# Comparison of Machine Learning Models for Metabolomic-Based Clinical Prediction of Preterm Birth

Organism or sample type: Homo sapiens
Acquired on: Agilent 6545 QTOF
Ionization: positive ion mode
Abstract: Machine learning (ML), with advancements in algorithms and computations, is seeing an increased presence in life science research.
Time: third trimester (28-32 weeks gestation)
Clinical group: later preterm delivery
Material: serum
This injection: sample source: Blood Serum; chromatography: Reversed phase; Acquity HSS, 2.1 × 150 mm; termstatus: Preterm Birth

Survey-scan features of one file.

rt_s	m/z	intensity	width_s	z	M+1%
493	432.309	1.9e3	3	1	31
493	652.399	1.4e3	11	-	-
493	219.135	8.6e2	6	-	-
493	263.161	5.8e3	4	1	13
493	586.861	1.9e3	10	2	40
493	320.138	8.9e2	3	1	29
493	605.894	8.8e2	11	2	65
493	439.193	1.0e3	3	-	-
494	240.120	1.5e3	5	-	-
494	586.359	2.9e3	10	1	25
495	233.151	2.2e3	6	1	16
495	564.347	3.4e3	11	2	56
495	253.140	2.2e3	4	1	13
495	275.123	1.7e3	4	-	-
495	418.252	1.6e3	14	-	-
495	155.570	1.3e3	4	-	-
495	561.869	1.1e3	10	1	29
495	608.874	1.6e3	11	-	-
495	213.148	1.5e3	4	-	-
495	583.881	1.0e3	11	-	-
496	404.205	1.8e3	4	-	-
496	387.178	2.8e3	3	1	19
496	425.134	1.8e3	3	1	29
496	189.091	9.0e2	4	-	-
497	440.265	1.2e3	13	-	-
497	542.333	3.6e3	10	2	51
497	405.187	2.2e3	3	1	20
497	396.239	1.8e3	13	-	-
497	207.136	1.2e3	6	-	-
498	520.822	1.9e3	11	-	-
498	285.205	5.8e3	3	1	16
498	303.216	5.2e3	3	1	16
498	335.182	3.6e3	6	1	20
498	191.598	2.1e3	3	2	21
498	374.226	1.9e3	13	-	-
498	262.177	1.7e3	4	-	-
498	171.085	1.5e3	4	-	-
498	341.164	8.0e2	3	-	-
498	347.180	1.6e3	5	1	19
498	396.741	8.2e2	11	2	37
499	539.855	1.2e3	11	-	-
499	495.829	8.9e2	11	-	-
499	520.320	3.9e3	10	1	20
499	725.462	1.4e3	13	-	-
500	198.185	4.4e3	3	1	12
500	280.188	1.4e3	4	-	-
500	571.336	8.6e2	11	1	32
501	637.411	5.2e3	12	-	-
501	498.307	3.9e3	11	2	47
501	681.436	2.8e3	15	-	-
501	517.843	1.1e3	10	2	55
501	393.187	1.0e3	5	-	-
501	632.456	8.4e2	10	-	-
502	309.130	5.2e3	4	-	-
502	476.796	1.5e3	11	-	-
502	638.414	1.5e3	12	1	24
502	254.120	4.6e3	4	1	16
502	235.130	9.7e2	4	-	-
502	682.440	8.8e2	13	-	-
502	473.816	8.0e2	11	2	57
502	352.214	7.9e2	11	-	-
503	279.192	1.3e3	7	-	-
503	263.161	5.6e3	4	1	13
503	476.294	3.0e3	11	-	-
503	255.156	1.9e3	3	-	-
503	204.090	1.5e3	4	2	30
503	341.120	5.2e3	4	1	12
503	333.166	2.6e3	4	1	21
503	351.214	1.3e3	5	-	-
503	381.150	1.2e3	12	-	-
503	386.252	8.3e2	4	-	-
504	454.281	2.3e3	10	1	18
504	251.162	1.4e3	4	-	-
504	527.310	8.0e2	12	-	-
504	414.298	1.2e3	4	-	-
504	549.323	8.2e2	12	-	-
504	472.301	3.0e3	3	1	24
504	450.319	2.5e3	4	1	26
505	114.502	1.6e3	4	-	-
505	506.303	8.5e2	15	-	-
505	242.069	1.6e3	3	-	-
505	93.989	1.3e3	4	-	-
505	324.037	1.0e3	4	-	-
505	467.166	3.5e3	3	1	26
505	269.171	2.2e3	4	1	15
505	121.028	1.3e3	4	-	-
505	588.430	1.2e3	13	-	-
506	299.182	4.9e3	3	1	12
506	307.048	3.2e3	4	1	15
506	137.523	2.1e3	4	-	-
506	275.161	2.1e3	11	-	-
506	544.403	1.7e3	12	-	-
506	172.052	1.1e3	4	-	-
506	454.783	1.2e3	9	-	-
506	96.960	1.1e3	122	-	-
507	251.127	1.5e3	4	-	-
507	209.117	1.1e3	4	-	-
507	505.969	8.5e2	10	-	-
508	437.192	3.8e3	4	-	-
508	432.268	1.6e3	10	2	45
508	378.289	1.4e3	3	1	39
508	476.619	9.7e2	10	-	-
508	461.943	1.0e3	10	3	95
508	313.176	7.9e2	5	-	-
509	500.377	2.1e3	11	1	25
509	439.228	5.5e3	5	1	20
509	281.171	1.2e3	8	-	-
509	228.101	1.1e3	4	-	-
509	659.908	9.7e2	11	-	-
509	249.193	8.9e2	4	-	-
510	227.211	5.2e3	4	1	12
510	535.323	8.5e2	24	-	-
510	681.921	7.9e2	10	-	-
510	659.406	1.3e3	11	-	-
510	410.254	1.0e3	11	2	42
511	456.351	2.0e3	11	1	25
511	332.314	1.5e3	4	-	-
512	363.176	4.4e3	4	1	17
512	462.310	3.1e3	10	-	-
512	231.135	2.2e3	4	1	13
512	209.153	4.5e3	4	1	13
512	404.262	1.0e3	3	1	27
512	330.299	1.0e3	3	-	-
512	395.202	8.3e2	4	-	-
513	331.150	5.3e3	4	1	16
513	233.609	1.5e3	5	2	35
513	483.255	1.3e3	7	1	25
513	425.183	1.0e3	4	-	-
513	335.218	8.4e2	7	-	-
513	213.096	3.9e3	4	-	-
513	284.221	2.2e3	4	1	17
513	122.096	2.2e3	5	-	-
513	121.089	2.2e3	3	-	-
513	297.177	1.1e3	4	-	-
514	637.895	1.2e3	11	-	-
514	303.155	1.1e3	4	-	-
514	607.364	8.0e2	11	-	-
514	615.380	2.3e3	10	-	-
515	305.207	8.7e2	13	-	-
515	221.150	3.8e3	5	-	-
515	186.956	1.6e3	86	-	-
515	412.325	1.2e3	10	-	-
515	321.166	9.0e2	5	-	-
515	615.882	1.4e3	11	-	-
515	157.083	1.2e3	94	-	-
516	186.185	1.9e3	3	-	-
516	491.298	1.9e3	15	1	17
516	513.312	1.1e3	14	2	49
516	563.338	1.0e3	10	-	-
516	415.210	8.8e2	4	-	-
516	207.136	9.5e2	5	-	-
517	491.801	9.6e2	11	-	-
517	308.124	3.3e3	4	1	19
517	593.869	1.5e3	10	2	42
518	571.354	2.6e3	12	-	-
518	195.583	1.6e3	4	2	22
518	355.147	8.5e2	4	-	-
518	332.315	1.8e3	4	1	23
518	286.143	1.7e3	4	1	22
518	272.293	1.1e3	5	-	-
518	305.171	1.0e3	9	-	-
518	428.268	2.6e3	3	-	-
518	467.223	1.2e3	9	1	26
519	571.855	1.3e3	11	2	46
519	379.207	8.8e2	4	-	-
519	469.286	2.2e3	13	2	46
519	252.122	1.4e3	4	-	-
519	98.984	9.7e2	6	-	-
519	273.145	4.7e3	3	1	16
519	350.985	3.0e3	5	-	-
519	348.988	2.7e3	6	-	-
519	251.163	2.5e3	4	1	18
519	447.775	1.3e3	14	2	33
519	165.572	7.9e2	3	-	-
520	317.135	5.4e3	3	1	13
520	519.312	1.4e3	9	-	-
520	135.080	1.1e3	3	-	-
520	327.006	1.1e3	5	-	-
520	258.278	1.7e3	6	1	19
520	289.176	1.6e3	3	-	-
520	445.199	9.1e2	11	-	-
520	407.202	2.7e3	6	1	21
520	417.223	2.1e3	4	1	23
520	329.003	9.5e2	5	-	-
520	239.124	8.8e2	4	-	-
520	466.808	8.8e2	13	-	-
521	447.273	3.1e3	13	-	-
521	339.213	1.2e3	4	-	-
521	549.843	1.2e3	12	-	-
521	337.197	1.5e3	6	-	-
522	444.795	1.2e3	14	2	47
522	345.202	3.8e3	4	1	20
522	271.189	1.1e3	4	-	-
522	269.171	9.0e2	4	-	-
522	425.260	3.9e3	14	2	38
522	257.174	1.4e3	4	-	-
522	184.590	1.2e3	4	2	26
522	164.077	1.1e3	4	-	-
523	371.325	2.3e3	3	1	21
523	330.299	9.0e2	4	-	-
